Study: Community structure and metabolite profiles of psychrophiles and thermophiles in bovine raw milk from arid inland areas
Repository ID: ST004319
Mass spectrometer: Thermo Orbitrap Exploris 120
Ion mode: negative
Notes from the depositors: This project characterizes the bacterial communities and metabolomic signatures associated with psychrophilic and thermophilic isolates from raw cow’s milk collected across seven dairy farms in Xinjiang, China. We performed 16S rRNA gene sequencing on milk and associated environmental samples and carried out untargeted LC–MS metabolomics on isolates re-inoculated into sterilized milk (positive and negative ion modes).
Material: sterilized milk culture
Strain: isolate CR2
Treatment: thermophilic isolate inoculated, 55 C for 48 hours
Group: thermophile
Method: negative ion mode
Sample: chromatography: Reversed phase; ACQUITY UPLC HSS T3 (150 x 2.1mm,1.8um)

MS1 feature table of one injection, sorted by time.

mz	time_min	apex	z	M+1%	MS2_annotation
688.5223	7.19	3.7e5	1	60
114.9344	7.19	3.4e6	-	-
118.9272	7.19	1.9e6	-	-
426.2923	7.20	5.1e6	2	50
630.4792	7.20	2.1e6	1	37
116.9359	7.20	3.2e5	-	-
600.4684	7.20	3.0e7	1	39
588.4684	7.20	4.9e6	1	36
325.2180	7.20	1.6e6	1	25
700.3919	7.20	1.1e6	1	45
387.2911	7.20	7.3e5	1	34
692.5420	7.21	7.8e5	1	36
777.4843	7.21	3.7e5	1	45
634.4730	7.21	8.7e5	1	44
605.4468	7.21	5.3e5	-	-
528.1836	7.21	3.1e5	-	-
728.6427	7.22	8.1e5	-	-	C43H86NO7-
527.2911	7.22	6.8e5	-	-
645.1299	7.22	3.2e5	-	-
313.0792	7.23	3.8e6	1	23
674.5066	7.23	3.4e6	1	40
655.1613	7.23	3.0e6	1	53
399.2761	7.23	1.4e6	1	25
822.5424	7.23	7.8e5	1	62
297.0478	7.23	5.8e5	-	-
647.1300	7.23	3.5e5	-	-
573.4211	7.23	3.7e6	1	36
114.9344	7.23	3.2e6	-	-
965.2149	7.23	3.4e5	-	-
670.5100	7.24	3.1e5	-	-
240.0595	7.24	2.3e6	1	12
166.0408	7.24	4.0e5	-	-
149.0098	7.24	3.5e5	-	-
239.0602	7.25	1.8e7	-	-
223.0288	7.25	6.5e6	-	-
165.0413	7.25	3.9e6	1	4
507.1230	7.25	2.1e6	1	42
241.0570	7.25	1.9e6	-	-
681.4868	7.25	3.9e5	-	-
497.0942	7.25	8.1e5	1	42
224.0277	7.25	7.9e5	-	-
225.0257	7.25	6.3e5	-	-
575.4370	7.26	4.7e6	1	35
618.4791	7.26	3.2e6	1	38
632.4950	7.26	1.7e6	1	37
447.3521	7.26	8.5e5	1	27
805.6256	7.26	7.7e5	-	-
700.5235	7.26	4.3e5	1	44
351.2035	7.26	3.2e6	1	23	C16H31O8-
765.4828	7.26	9.7e5	1	47
662.5060	7.26	5.5e5	1	44
658.4748	7.26	3.6e5	1	50
305.1982	7.27	1.2e6	1	19
806.5495	7.27	3.8e5	1	42
669.4907	7.27	3.7e5	-	-
363.2036	7.27	5.0e6	1	20
642.4793	7.27	3.1e6	1	45
587.4368	7.27	2.0e6	1	37
317.1982	7.27	1.1e6	1	19
612.4686	7.27	4.8e5	-	-
726.6273	7.27	4.5e5	-	-
645.4180	7.27	3.6e5	-	-
842.4301	7.28	3.2e5	1	65
654.4794	7.28	1.7e6	1	42
353.1749	7.28	3.9e5	-	-
561.4212	7.29	1.1e6	1	41
116.9235	7.29	5.3e5	-	-
545.4265	7.29	5.1e5	-	-
472.8665	7.29	3.9e5	2	77
829.5168	7.30	3.1e6	1	49
791.5006	7.30	2.9e6	1	47
327.2338	7.30	1.4e6	1	24
659.5133	7.30	6.9e5	1	28
265.2179	7.30	6.9e5	-	-
564.3459	7.30	1.6e6	1	41
626.4842	7.30	9.9e5	1	39
836.5587	7.30	4.9e5	1	53
519.4102	7.31	8.4e6	1	33
227.2021	7.31	3.2e6	1	14
559.4780	7.31	2.0e6	1	42
658.5107	7.31	1.3e6	-	-
688.5228	7.31	4.1e5	-	-
443.3386	7.31	4.1e5	-	-
323.1905	7.31	3.7e5	-	-
373.0458	7.31	3.4e5	-	-
751.5427	7.31	3.4e5	1	51
900.7349	7.32	5.5e5	1	58
539.7176	7.32	3.7e5	-	-
609.4940	7.32	3.7e5	-	-
590.3144	7.32	5.7e5	1	38
539.2165	7.32	3.2e5	-	-
277.2179	7.33	1.2e6	1	27	C18H29O2-
646.5102	7.33	1.2e6	1	40
517.3946	7.33	4.5e5	1	39
633.4393	7.33	3.9e5	1	52
817.5164	7.35	5.5e6	1	46
614.4828	7.35	5.3e5	1	34
399.2762	7.35	5.3e5	-	-
671.5065	7.35	3.2e5	-	-
602.4842	7.35	4.0e6	1	37
612.4323	7.35	5.8e5	-	-
642.3813	7.36	3.2e5	-	-
644.4949	7.36	4.7e6	1	40
660.4895	7.37	7.3e5	1	31
779.5007	7.37	4.5e5	1	41
684.4887	7.37	6.4e5	1	69
116.9238	7.37	5.8e5	-	-
575.4368	7.40	7.4e6	1	36
672.5272	7.40	7.6e5	1	55
675.3609	7.40	3.4e5	-	-
587.4369	7.41	3.8e6	1	39
461.3680	7.41	3.8e6	1	26
656.4948	7.41	1.5e6	1	49
681.2984	7.41	4.4e5	-	-
559.4417	7.41	6.8e6	1	34
683.5057	7.41	4.0e6	1	42
714.5377	7.42	6.1e5	1	54
375.0882	7.42	4.4e5	-	-
603.4321	7.42	4.7e5	1	33
788.5755	7.43	5.0e5	1	41
513.0834	7.43	3.8e5	-	-
511.0858	7.43	4.2e5	-	-
339.2334	7.44	2.3e7	1	23
561.4581	7.44	1.4e6	1	37
843.5314	7.45	1.2e7	1	51
585.4937	7.45	3.4e6	1	42
349.2058	7.45	9.5e5	1	16
674.5088	7.45	4.8e5	1	44
777.5577	7.45	4.8e5	-	-
899.7584	7.45	3.3e5	-	-
253.2178	7.45	1.5e7	1	17
114.9344	7.45	4.3e6	-	-
299.2236	7.45	3.4e5	-	-
699.5797	7.46	5.2e5	1	45
943.4562	7.46	3.9e5	1	86
303.2336	7.47	7.5e6	-	-	C20H32O2 [M-H]-
831.4777	7.47	3.5e5	-	-
